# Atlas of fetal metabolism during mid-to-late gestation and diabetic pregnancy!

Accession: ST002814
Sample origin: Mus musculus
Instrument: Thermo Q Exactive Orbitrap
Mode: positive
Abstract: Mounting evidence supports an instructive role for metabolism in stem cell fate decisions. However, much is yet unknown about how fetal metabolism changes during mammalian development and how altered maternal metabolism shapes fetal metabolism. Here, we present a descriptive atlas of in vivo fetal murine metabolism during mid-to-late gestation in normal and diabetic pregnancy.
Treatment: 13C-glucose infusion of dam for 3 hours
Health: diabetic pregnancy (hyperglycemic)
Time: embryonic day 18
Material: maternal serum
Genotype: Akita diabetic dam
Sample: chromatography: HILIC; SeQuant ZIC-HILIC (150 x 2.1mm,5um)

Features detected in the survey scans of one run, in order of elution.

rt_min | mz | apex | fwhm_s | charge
6.28 | 202.0814 | 9.2e4 | 29 | -
6.28 | 175.0572 | 5.0e4 | 35 | -
6.28 | 213.0837 | 4.7e4 | 19 | -
6.28 | 414.2247 | 4.0e4 | 16 | -
6.28 | 873.2257 | 3.9e4 | 48 | 1
6.28 | 134.0444 | 2.6e4 | 29 | -
6.28 | 106.0862 | 2.5e4 | 65 | -
6.28 | 133.0676 | 2.3e4 | 22 | -
6.28 | 152.1275 | 1.9e4 | 32 | -
6.34 | 197.0889 | 4.0e5 | 19 | 1
6.34 | 144.1014 | 2.8e5 | 29 | -
6.34 | 247.1279 | 1.6e5 | 38 | -
6.34 | 160.1854 | 1.4e5 | 16 | -
6.34 | 875.4301 | 1.1e5 | 32 | 1
6.34 | 206.1016 | 9.7e4 | 48 | -
6.34 | 213.0627 | 8.0e4 | 19 | -
6.34 | 873.5264 | 7.2e4 | 32 | -
6.34 | 206.0440 | 7.0e4 | 48 | -
6.34 | 260.0730 | 6.5e4 | 35 | -
6.34 | 112.0757 | 5.2e4 | 29 | -
6.34 | 873.8257 | 4.8e4 | 32 | 1
6.34 | 286.1183 | 4.4e4 | 26 | -
6.34 | 246.1802 | 3.6e4 | 16 | -
6.34 | 314.0830 | 2.9e4 | 23 | -
6.34 | 363.1534 | 2.7e4 | 26 | -
6.34 | 122.1164 | 2.6e4 | 32 | -
6.34 | 969.3611 | 2.5e4 | 19 | -
6.34 | 201.1226 | 2.4e4 | 29 | -
6.34 | 169.1218 | 2.0e4 | 35 | -
6.39 | 333.1674 | 2.9e5 | 38 | 1
6.39 | 162.0915 | 2.4e5 | 22 | -
6.39 | 236.1231 | 1.4e5 | 26 | -
6.39 | 329.0940 | 1.4e5 | 19 | -
6.39 | 393.1671 | 9.9e4 | 38 | -
6.39 | 876.1331 | 9.6e4 | 32 | -
6.39 | 129.0656 | 9.4e4 | 38 | -
6.39 | 385.1274 | 6.3e4 | 29 | -
6.39 | 875.8313 | 5.9e4 | 35 | -
6.39 | 971.6987 | 5.3e4 | 41 | -
6.39 | 874.4336 | 5.3e4 | 26 | -
6.39 | 175.0816 | 5.1e4 | 26 | -
6.39 | 378.1380 | 4.3e4 | 23 | -
6.39 | 386.1937 | 3.8e4 | 22 | -
6.39 | 972.5870 | 3.7e4 | 26 | -
6.39 | 276.1543 | 3.6e4 | 19 | -
6.39 | 176.1042 | 3.6e4 | 26 | -
6.39 | 242.1128 | 3.0e4 | 41 | -
6.39 | 146.9798 | 3.0e4 | 53 | -
6.39 | 423.1809 | 2.7e4 | 26 | -
6.39 | 124.0966 | 2.2e4 | 19 | -
6.45 | 163.0530 | 2.8e5 | 78 | -
6.45 | 276.1430 | 1.1e5 | 23 | -
6.45 | 307.1123 | 1.1e5 | 26 | -
6.45 | 147.0218 | 8.9e4 | 32 | -
6.45 | 175.1319 | 5.1e4 | 26 | -
6.45 | 104.0425 | 4.8e4 | 22 | -
6.45 | 175.0455 | 4.2e4 | 26 | -
6.45 | 192.1224 | 4.1e4 | 29 | -
6.45 | 133.0968 | 3.2e4 | 16 | -
6.45 | 274.1096 | 2.8e4 | 16 | -
6.45 | 181.0076 | 2.2e4 | 16 | -
6.50 | 419.1366 | 2.1e5 | 26 | 1
6.50 | 162.1267 | 6.4e4 | 32 | -
6.50 | 156.0320 | 5.4e4 | 22 | -
6.50 | 256.0806 | 5.2e4 | 19 | -
6.50 | 178.1068 | 2.5e4 | 29 | -
6.50 | 402.1036 | 2.5e4 | 13 | -
6.50 | 248.1311 | 2.3e4 | 16 | -
6.50 | 382.1986 | 2.1e4 | 16 | -
6.56 | 315.1570 | 2.1e5 | 26 | 1
6.56 | 262.1275 | 5.9e4 | 26 | -
6.56 | 342.2007 | 5.4e4 | 16 | -
6.56 | 440.2036 | 5.2e4 | 32 | -
6.56 | 149.1280 | 2.8e4 | 16 | -
6.61 | 127.0498 | 3.0e5 | 31 | -
6.61 | 277.0883 | 1.1e5 | 28 | -
6.61 | 361.1700 | 9.6e4 | 25 | -
6.61 | 188.1277 | 2.4e4 | 16 | -
6.66 | 148.0600 | 3.2e5 | 19 | -
6.66 | 169.0351 | 3.1e5 | 19 | -
6.66 | 176.1276 | 2.3e5 | 31 | -
6.66 | 363.0643 | 1.7e5 | 19 | -
6.66 | 211.0877 | 1.5e5 | 16 | -
6.66 | 102.1278 | 1.1e5 | 34 | -
6.66 | 286.1483 | 1.1e5 | 16 | -
6.66 | 351.1569 | 9.2e4 | 25 | -
6.66 | 315.0785 | 7.5e4 | 19 | -
6.66 | 174.0326 | 5.1e4 | 51 | -
6.66 | 309.0405 | 4.6e4 | 13 | -
6.66 | 281.1630 | 4.6e4 | 26 | -
6.66 | 229.1291 | 4.1e4 | 13 | -
6.66 | 296.1115 | 4.1e4 | 13 | -
6.66 | 328.1044 | 3.9e4 | 32 | -
6.66 | 383.2020 | 3.8e4 | 19 | -
6.72 | 235.0916 | 2.3e5 | 25 | -
6.72 | 413.0955 | 2.2e5 | 25 | -
6.72 | 272.1329 | 2.2e5 | 19 | -
6.72 | 199.0359 | 2.1e5 | 25 | -
6.72 | 238.0912 | 1.7e5 | 19 | -
6.72 | 206.1324 | 1.5e5 | 12 | -
6.72 | 256.1016 | 1.5e5 | 12 | -
6.72 | 212.0137 | 1.4e5 | 38 | -
6.72 | 220.0808 | 1.4e5 | 19 | -
6.72 | 248.1119 | 1.2e5 | 31 | -
6.72 | 76.0397 | 1.1e5 | 22 | -
6.72 | 212.0639 | 1.1e5 | 30 | -
6.72 | 198.0860 | 1.1e5 | 13 | -
6.72 | 256.1645 | 1.0e5 | 44 | -
6.72 | 304.0852 | 9.3e4 | 13 | -
6.72 | 400.2424 | 8.2e4 | 56 | -
6.72 | 193.0941 | 7.6e4 | 54 | -
6.72 | 268.0916 | 7.3e4 | 16 | -
6.72 | 247.0569 | 7.3e4 | 25 | -
6.72 | 259.1029 | 6.3e4 | 19 | -
6.72 | 192.0860 | 6.2e4 | 28 | -
6.72 | 328.1127 | 5.8e4 | 25 | -
6.72 | 255.1068 | 5.5e4 | 19 | -
6.72 | 196.0806 | 5.4e4 | 13 | -
6.72 | 334.1382 | 4.2e4 | 22 | -
6.72 | 384.1485 | 4.0e4 | 31 | -
6.72 | 383.2157 | 3.8e4 | 118 | -
6.77 | 122.0268 | 3.6e5 | 22 | -
6.77 | 162.0756 | 3.3e5 | 22 | -
6.77 | 165.0752 | 3.2e5 | 16 | -
6.77 | 228.1069 | 3.1e5 | 12 | -
6.77 | 176.0772 | 2.9e5 | 12 | -
6.77 | 212.1290 | 2.7e5 | 15 | -
6.77 | 287.1338 | 2.5e5 | 18 | -
6.77 | 212.1114 | 2.3e5 | 19 | -
6.77 | 212.1768 | 2.1e5 | 30 | -
6.77 | 212.0585 | 1.9e5 | 42 | -
6.77 | 116.0454 | 1.9e5 | 12 | -
6.77 | 210.0965 | 1.7e5 | 12 | -
6.77 | 146.0595 | 1.6e5 | 12 | -
6.77 | 212.0858 | 1.6e5 | 31 | -
6.77 | 169.0796 | 1.5e5 | 15 | -
6.77 | 147.0648 | 1.5e5 | 16 | -
6.77 | 307.0249 | 1.3e5 | 19 | -
6.77 | 127.0388 | 1.3e5 | 12 | -
6.77 | 166.0697 | 1.2e5 | 12 | -
6.77 | 301.0733 | 1.2e5 | 12 | -
6.77 | 85.0288 | 1.2e5 | 12 | -
6.77 | 181.0701 | 1.1e5 | 12 | -
6.77 | 350.1002 | 1.1e5 | 18 | -
6.77 | 129.0544 | 1.0e5 | 16 | -
6.77 | 293.0966 | 8.5e4 | 22 | -
6.77 | 290.1529 | 7.7e4 | 22 | -
6.77 | 203.0144 | 7.6e4 | 15 | -
6.77 | 284.9379 | 7.3e4 | 19 | -
6.77 | 282.9402 | 7.1e4 | 15 | -
6.77 | 259.2038 | 7.0e4 | 25 | -
6.77 | 212.0530 | 6.7e4 | 37 | -
6.77 | 254.0684 | 6.0e4 | 16 | -
6.77 | 270.1267 | 5.0e4 | 16 | -
6.77 | 232.0807 | 4.5e4 | 13 | -
6.77 | 257.1486 | 3.9e4 | 34 | -
6.77 | 218.1015 | 3.7e4 | 78 | -
6.77 | 191.1096 | 3.1e4 | 31 | -
6.77 | 246.1326 | 2.9e4 | 44 | -
6.82 | 310.1191 | 3.9e5 | 21 | -
6.82 | 219.0257 | 3.4e5 | 39 | -
6.82 | 719.0549 | 3.3e5 | 15 | -
6.82 | 302.1432 | 3.3e5 | 12 | -
6.82 | 274.0888 | 2.9e5 | 21 | 1
6.82 | 120.0596 | 2.8e5 | 24 | -
6.82 | 223.0915 | 2.5e5 | 12 | -
6.82 | 120.0747 | 2.4e5 | 9 | -
6.82 | 261.1369 | 2.3e5 | 18 | -
6.82 | 338.0485 | 2.0e5 | 15 | -
6.82 | 707.0727 | 1.9e5 | 12 | -
6.82 | 174.0756 | 1.9e5 | 31 | -
6.82 | 339.0756 | 1.9e5 | 18 | -
6.82 | 213.0936 | 1.6e5 | 31 | -
6.82 | 303.1376 | 1.4e5 | 12 | -
6.82 | 278.1085 | 1.4e5 | 15 | -
6.82 | 340.0458 | 1.4e5 | 15 | -
6.82 | 197.0065 | 1.3e5 | 18 | -
6.82 | 320.0727 | 1.3e5 | 15 | -
6.82 | 229.1115 | 1.2e5 | 15 | -
6.82 | 669.1771 | 1.2e5 | 28 | 1
6.82 | 404.1006 | 1.1e5 | 24 | -
6.82 | 120.0462 | 1.1e5 | 15 | -
6.82 | 178.0704 | 1.0e5 | 30 | -
6.82 | 280.1088 | 1.0e5 | 21 | -
6.82 | 292.1015 | 9.5e4 | 15 | -
6.82 | 318.0932 | 9.5e4 | 12 | -
6.82 | 721.0516 | 9.3e4 | 15 | -
6.82 | 219.0968 | 9.0e4 | 37 | -
6.82 | 446.0521 | 8.9e4 | 12 | -
6.82 | 435.0775 | 8.4e4 | 19 | -
6.82 | 233.0624 | 8.2e4 | 22 | -
6.82 | 258.1174 | 8.1e4 | 15 | -
6.82 | 336.0515 | 7.7e4 | 12 | -
6.82 | 79.2288 | 7.7e4 | 12 | -
6.82 | 277.0983 | 7.4e4 | 15 | -
6.82 | 230.1135 | 7.1e4 | 16 | -
6.82 | 177.0430 | 7.1e4 | 12 | -
6.82 | 499.0544 | 6.4e4 | 12 | -
6.82 | 276.1178 | 6.2e4 | 25 | -
6.82 | 237.1063 | 6.1e4 | 24 | -
